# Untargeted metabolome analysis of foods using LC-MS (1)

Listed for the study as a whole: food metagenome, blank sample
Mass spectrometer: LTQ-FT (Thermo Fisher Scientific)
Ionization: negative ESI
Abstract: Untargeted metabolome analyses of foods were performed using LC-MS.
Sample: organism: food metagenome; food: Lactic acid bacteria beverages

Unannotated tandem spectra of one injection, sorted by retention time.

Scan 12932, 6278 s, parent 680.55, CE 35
peakList:
- [271.20, 11]
- [338.84, 18]
- [547.80, 10]
- [566.84, 10]
- [575.95, 22]
- [592.62, 12]
- [593.74, 22]
- [599.40, 16]
- [604.04, 17]
- [613.31, 10]
- [618.16, 47]
- [619.56, 17]
- [621.32, 18]
- [622.42, 18]
- [624.85, 10]
- [626.50, 13]
- [635.75, 24]
- [636.82, 24]
- [644.65, 100]
- [661.75, 81]
- [662.77, 73]
- [665.08, 16]

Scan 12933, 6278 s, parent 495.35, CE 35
peakList:
- [152.94, 5]
- [241.15, 5]
- [407.39, 5]
- [409.50, 11]
- [415.25, 9]
- [421.38, 6]
- [428.05, 6]
- [431.12, 16]
- [433.54, 12]
- [435.20, 7]
- [437.54, 9]
- [449.67, 6]
- [450.77, 6]
- [451.61, 28]
- [457.14, 12]
- [459.29, 16]
- [476.70, 11]
- [477.46, 100]
- [478.41, 42]
- [479.48, 20]
- [480.35, 11]
- [495.23, 12]

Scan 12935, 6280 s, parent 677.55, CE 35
peakList:
- [241.13, 10]
- [295.34, 13]
- [458.28, 13]
- [463.49, 11]
- [539.55, 10]
- [545.89, 10]
- [560.46, 6]
- [564.74, 8]
- [572.71, 21]
- [579.41, 12]
- [597.33, 9]
- [605.88, 21]
- [614.67, 25]
- [615.68, 42]
- [621.26, 14]
- [623.24, 15]
- [631.17, 31]
- [632.66, 27]
- [633.61, 11]
- [636.07, 7]
- [641.52, 15]
- [659.53, 100]

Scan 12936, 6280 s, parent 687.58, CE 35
peakList:
- [641.67, 100]

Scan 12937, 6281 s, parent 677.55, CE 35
peakList:
- [322.23, 9]
- [369.47, 19]
- [436.25, 12]
- [508.88, 12]
- [527.16, 11]
- [537.75, 10]
- [591.54, 14]
- [592.20, 17]
- [598.42, 10]
- [604.56, 12]
- [617.81, 27]
- [618.84, 9]
- [619.55, 20]
- [621.10, 13]
- [632.68, 15]
- [634.56, 25]
- [643.43, 29]
- [644.42, 14]
- [646.08, 17]
- [652.55, 10]
- [660.91, 76]
- [661.81, 100]

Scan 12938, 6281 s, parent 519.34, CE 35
peakList:
- [265.11, 15]
- [463.39, 13]
- [465.44, 15]
- [475.41, 32]
- [476.44, 11]
- [501.43, 100]
- [502.47, 44]
- [503.48, 48]
- [504.44, 17]

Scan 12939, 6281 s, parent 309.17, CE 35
peakList:
- [96.83, 100]
- [122.86, 6]
- [239.30, 4]
- [247.02, 5]
- [249.12, 7]
- [263.35, 9]
- [265.15, 28]
- [281.32, 5]
- [291.17, 18]

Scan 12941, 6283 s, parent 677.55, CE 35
peakList:
- [273.28, 5]
- [311.31, 26]
- [456.39, 23]
- [461.57, 8]
- [481.54, 6]
- [499.49, 6]
- [505.66, 15]
- [520.80, 5]
- [549.59, 5]
- [575.64, 21]
- [598.95, 5]
- [613.11, 8]
- [614.78, 18]
- [615.72, 100]
- [617.88, 16]
- [619.74, 6]
- [631.62, 5]
- [632.78, 29]
- [633.62, 34]
- [642.38, 5]
- [658.57, 33]
- [659.78, 60]

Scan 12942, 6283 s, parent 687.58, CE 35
peakList:
- [641.76, 100]

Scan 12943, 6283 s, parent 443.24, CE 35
peakList:
- [207.10, 12]
- [257.20, 12]
- [323.42, 11]
- [329.02, 10]
- [335.36, 9]
- [337.16, 22]
- [341.14, 10]
- [353.33, 52]
- [356.48, 11]
- [357.35, 13]
- [363.03, 27]
- [369.40, 14]
- [382.57, 12]
- [387.34, 100]
- [389.28, 29]
- [396.92, 9]
- [398.34, 14]
- [399.30, 48]
- [407.34, 39]
- [415.44, 21]
- [424.30, 17]
- [425.55, 58]

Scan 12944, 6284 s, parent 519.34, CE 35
peakList:
- [265.13, 16]
- [463.46, 11]
- [465.42, 11]
- [475.37, 36]
- [476.41, 12]
- [501.47, 100]
- [502.53, 31]
- [503.48, 40]
- [504.60, 20]

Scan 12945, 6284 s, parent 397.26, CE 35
peakList:
- [174.97, 5]
- [215.96, 6]
- [247.05, 6]
- [265.40, 6]
- [267.23, 5]
- [298.44, 6]
- [311.30, 10]
- [313.35, 17]
- [317.47, 13]
- [323.03, 11]
- [325.42, 70]
- [335.38, 99]
- [337.39, 17]
- [339.16, 57]
- [343.28, 76]
- [351.47, 25]
- [353.28, 39]
- [355.30, 8]
- [359.53, 10]
- [369.51, 8]
- [377.02, 6]
- [379.41, 100]

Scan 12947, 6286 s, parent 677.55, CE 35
peakList:
- [507.75, 11]
- [519.39, 10]
- [549.80, 9]
- [563.72, 8]
- [599.02, 14]
- [603.66, 16]
- [610.05, 9]
- [612.98, 17]
- [615.65, 100]
- [616.86, 13]
- [619.61, 9]
- [631.76, 28]
- [632.94, 10]
- [633.99, 41]
- [639.53, 12]
- [641.37, 37]
- [649.82, 33]
- [655.72, 15]
- [658.54, 11]
- [659.64, 86]
- [661.04, 18]
- [661.83, 9]

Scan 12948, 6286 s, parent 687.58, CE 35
peakList:
- [641.69, 100]

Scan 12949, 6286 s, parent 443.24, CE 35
peakList:
- [130.93, 9]
- [213.25, 14]
- [262.36, 10]
- [269.30, 9]
- [289.08, 11]
- [297.34, 8]
- [319.15, 11]
- [335.33, 9]
- [339.29, 11]
- [345.54, 16]
- [353.38, 44]
- [354.80, 9]
- [383.29, 13]
- [385.50, 18]
- [387.46, 100]
- [389.47, 8]
- [390.46, 11]
- [397.13, 17]
- [399.24, 35]
- [407.38, 18]
- [424.89, 26]
- [425.58, 15]

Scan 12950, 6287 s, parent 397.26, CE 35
peakList:
- [209.47, 6]
- [211.18, 22]
- [227.18, 17]
- [293.32, 12]
- [311.05, 7]
- [312.27, 14]
- [313.46, 8]
- [323.31, 18]
- [325.33, 65]
- [329.23, 17]
- [333.48, 6]
- [335.52, 43]
- [337.26, 23]
- [339.31, 33]
- [343.46, 100]
- [351.40, 42]
- [353.11, 49]
- [359.28, 10]
- [366.63, 7]
- [369.33, 6]
- [379.31, 58]
- [397.13, 7]

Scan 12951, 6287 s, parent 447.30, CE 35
peakList:
- [389.34, 100]
- [403.35, 6]
- [405.32, 17]

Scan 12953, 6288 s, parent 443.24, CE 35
peakList:
- [255.36, 11]
- [259.31, 9]
- [297.51, 13]
- [311.32, 10]
- [337.53, 21]
- [339.30, 12]
- [353.17, 21]
- [355.57, 12]
- [357.31, 9]
- [363.45, 43]
- [375.45, 19]
- [381.46, 21]
- [385.06, 24]
- [387.53, 100]
- [388.42, 14]
- [389.44, 25]
- [395.87, 9]
- [396.94, 10]
- [399.30, 34]
- [400.12, 18]
- [407.19, 26]
- [424.88, 32]

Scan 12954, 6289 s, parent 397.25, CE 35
peakList:
- [215.15, 8]
- [243.31, 9]
- [257.22, 6]
- [281.30, 6]
- [285.20, 8]
- [311.33, 7]
- [312.31, 8]
- [315.21, 7]
- [323.29, 11]
- [325.51, 30]
- [327.57, 8]
- [331.35, 11]
- [335.34, 100]
- [339.34, 46]
- [343.46, 96]
- [351.35, 33]
- [352.17, 8]
- [353.28, 43]
- [367.55, 9]
- [369.95, 7]
- [379.31, 64]
- [380.17, 7]

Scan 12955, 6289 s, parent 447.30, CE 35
peakList:
- [389.32, 100]
- [405.45, 16]

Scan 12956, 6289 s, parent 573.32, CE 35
peakList:
- [519.42, 94]
- [520.44, 100]
- [521.42, 70]
- [539.26, 4]
- [556.66, 4]
- [557.43, 11]
- [559.26, 4]

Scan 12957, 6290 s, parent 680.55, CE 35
peakList:
- [271.09, 8]
- [381.09, 18]
- [482.51, 9]
- [485.36, 11]
- [520.94, 9]
- [538.44, 13]
- [580.73, 23]
- [588.15, 9]
- [592.18, 12]
- [604.19, 14]
- [605.65, 24]
- [617.76, 20]
- [620.74, 13]
- [626.68, 18]
- [630.55, 14]
- [634.44, 62]
- [642.39, 11]
- [646.00, 10]
- [650.15, 14]
- [651.69, 21]
- [661.61, 100]
- [662.81, 31]

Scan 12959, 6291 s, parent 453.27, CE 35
peakList:
- [407.36, 100]
- [435.29, 10]

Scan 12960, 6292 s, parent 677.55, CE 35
peakList:
- [268.34, 13]
- [353.26, 8]
- [395.66, 10]
- [422.60, 11]
- [455.21, 8]
- [494.58, 9]
- [560.41, 9]
- [567.64, 13]
- [580.40, 12]
- [594.15, 9]
- [615.72, 47]
- [616.84, 18]
- [620.75, 18]
- [624.40, 15]
- [632.43, 22]
- [633.84, 25]
- [634.64, 12]
- [640.40, 32]
- [642.05, 21]
- [659.72, 100]
- [660.63, 81]
- [662.03, 11]

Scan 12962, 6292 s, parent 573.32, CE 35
peakList:
- [519.44, 100]
- [520.51, 71]
- [555.54, 4]

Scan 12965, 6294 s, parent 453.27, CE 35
peakList:
- [407.34, 100]
- [434.70, 6]

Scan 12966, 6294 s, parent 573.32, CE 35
peakList:
- [519.39, 100]

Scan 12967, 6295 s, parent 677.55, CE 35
peakList:
- [255.31, 7]
- [331.24, 9]
- [411.52, 9]
- [437.34, 11]
- [481.54, 10]
- [497.57, 8]
- [506.58, 10]
- [511.55, 10]
- [537.26, 12]
- [591.78, 10]
- [615.77, 42]
- [616.77, 17]
- [617.80, 8]
- [618.90, 20]
- [620.32, 9]
- [631.94, 32]
- [632.78, 11]
- [633.79, 14]
- [634.72, 23]
- [642.59, 57]
- [659.65, 100]
- [660.50, 33]

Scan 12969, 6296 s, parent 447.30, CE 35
peakList:
- [389.30, 100]
- [405.41, 16]

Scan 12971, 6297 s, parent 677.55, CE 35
peakList:
- [247.06, 9]
- [463.51, 14]
- [464.16, 8]
- [484.40, 9]
- [535.75, 11]
- [589.38, 9]
- [592.98, 15]
- [594.08, 28]
- [597.56, 13]
- [615.75, 100]
- [616.83, 48]
- [617.87, 23]
- [618.86, 17]
- [628.49, 11]
- [631.93, 15]
- [633.66, 51]
- [634.55, 12]
- [642.40, 27]
- [659.17, 8]
- [659.92, 86]
- [660.85, 66]
- [663.70, 8]

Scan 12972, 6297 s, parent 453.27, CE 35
peakList:
- [407.40, 100]
- [435.19, 8]

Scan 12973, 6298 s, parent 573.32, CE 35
peakList:
- [519.46, 100]

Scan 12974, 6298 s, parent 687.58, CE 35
peakList:
- [641.72, 56]
- [642.79, 100]
- [671.85, 6]

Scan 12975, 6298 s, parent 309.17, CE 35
peakList:
- [96.85, 4]
- [169.88, 6]
- [183.00, 100]
- [183.96, 19]
- [197.03, 16]
- [198.10, 8]
- [239.24, 5]
- [247.22, 7]
- [267.37, 7]
- [293.32, 13]

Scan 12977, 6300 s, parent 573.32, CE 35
peakList:
- [519.49, 100]
- [555.65, 5]

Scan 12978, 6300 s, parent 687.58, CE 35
peakList:
- [641.92, 79]
- [642.82, 100]

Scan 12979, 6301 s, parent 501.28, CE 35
peakList:
- [179.01, 6]
- [389.41, 71]
- [424.38, 4]
- [429.45, 9]
- [447.32, 100]
- [456.47, 4]
- [457.48, 17]
- [458.39, 5]
- [459.54, 16]
- [483.18, 40]
- [499.38, 5]

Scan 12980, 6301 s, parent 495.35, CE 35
peakList:
- [202.20, 6]
- [242.21, 5]
- [385.56, 5]
- [387.19, 7]
- [397.02, 5]
- [405.61, 6]
- [407.29, 5]
- [411.16, 11]
- [421.62, 5]
- [431.23, 33]
- [433.58, 24]
- [435.56, 8]
- [437.48, 19]
- [449.42, 17]
- [450.27, 10]
- [451.20, 18]
- [459.43, 21]
- [476.43, 18]
- [477.51, 100]
- [478.44, 13]
- [479.27, 25]
- [495.27, 8]

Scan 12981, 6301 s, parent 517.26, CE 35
peakList:
- [187.10, 4]
- [457.35, 6]
- [459.22, 5]
- [463.39, 100]
- [471.13, 9]
- [473.45, 5]
- [481.35, 5]
- [498.41, 4]
- [499.38, 20]

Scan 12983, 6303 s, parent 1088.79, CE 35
peakList:
- [758.31, 27]
- [1043.74, 100]
- [1070.31, 93]

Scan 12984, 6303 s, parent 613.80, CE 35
peakList:
- [501.52, 63]
- [563.71, 100]

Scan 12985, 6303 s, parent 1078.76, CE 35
peakList:
- [748.60, 49]
- [749.66, 59]
- [750.47, 100]
- [821.36, 31]
- [934.19, 20]
- [995.94, 10]
- [1034.47, 5]
- [1048.40, 14]

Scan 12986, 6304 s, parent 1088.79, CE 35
peakList:
- [712.99, 24]
- [713.60, 13]
- [715.04, 15]
- [742.31, 24]
- [758.45, 61]
- [759.52, 54]
- [760.33, 83]
- [910.74, 33]
- [944.26, 8]
- [985.39, 14]
- [1027.17, 22]
- [1043.73, 12]
- [1044.64, 100]
- [1060.86, 15]
- [1073.13, 9]

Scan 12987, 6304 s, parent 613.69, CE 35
peakList:
- [467.80, 31]
- [505.65, 26]
- [539.73, 38]
- [545.45, 22]
- [567.29, 100]
- [569.19, 24]

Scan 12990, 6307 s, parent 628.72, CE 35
peakList:
- [336.85, 28]
- [482.60, 100]

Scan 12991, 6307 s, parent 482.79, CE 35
peakList:
- [190.91, 5]
- [336.77, 100]

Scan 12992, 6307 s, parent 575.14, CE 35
peakList:
- [501.31, 19]
- [519.18, 4]
- [530.39, 15]
- [531.15, 100]

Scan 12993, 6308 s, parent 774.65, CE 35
peakList:
- [336.91, 9]
- [482.65, 40]
- [627.97, 30]
- [628.59, 100]
- [684.72, 5]

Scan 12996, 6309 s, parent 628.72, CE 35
peakList:
- [336.86, 25]
- [481.54, 11]
- [482.67, 100]

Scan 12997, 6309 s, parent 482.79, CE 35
peakList:
- [190.94, 6]
- [336.78, 100]

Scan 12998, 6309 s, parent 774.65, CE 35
peakList:
- [336.86, 8]
- [482.60, 31]
- [627.59, 12]
- [628.49, 100]
- [684.71, 6]

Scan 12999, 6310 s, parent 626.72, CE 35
peakList:
- [334.87, 18]
- [336.84, 15]
- [480.59, 100]
- [481.66, 5]
- [482.73, 28]
- [535.70, 66]
- [536.78, 21]
- [552.66, 27]
- [570.56, 5]
- [582.68, 9]

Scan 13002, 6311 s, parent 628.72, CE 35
peakList:
- [336.95, 24]
- [482.55, 100]

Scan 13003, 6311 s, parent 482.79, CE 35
peakList:
- [190.99, 5]
- [336.87, 100]

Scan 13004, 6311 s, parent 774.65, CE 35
peakList:
- [336.95, 8]
- [482.66, 31]
- [627.81, 23]
- [628.58, 100]
- [684.60, 5]

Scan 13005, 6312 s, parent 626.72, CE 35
peakList:
- [334.78, 17]
- [336.38, 5]
- [337.00, 14]
- [479.82, 16]
- [480.72, 100]
- [481.88, 7]
- [482.67, 28]
- [535.67, 82]
- [536.68, 33]
- [551.88, 5]
- [552.69, 33]
- [570.51, 8]
- [582.72, 11]

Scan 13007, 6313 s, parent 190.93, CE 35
peakList:
- [146.90, 100]

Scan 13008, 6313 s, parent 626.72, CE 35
peakList:
- [334.85, 20]
- [336.03, 4]
- [336.96, 15]
- [479.93, 17]
- [480.68, 100]
- [482.00, 11]
- [482.84, 29]
- [535.70, 96]
- [536.70, 30]
- [552.67, 36]
- [570.59, 8]
- [582.74, 16]

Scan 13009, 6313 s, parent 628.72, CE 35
peakList:
- [336.88, 21]
- [482.68, 100]
- [483.65, 17]

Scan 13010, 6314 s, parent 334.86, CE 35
peakList:
- [144.96, 4]
- [188.89, 41]
- [190.93, 43]
- [260.92, 4]
- [290.78, 100]
- [308.84, 6]
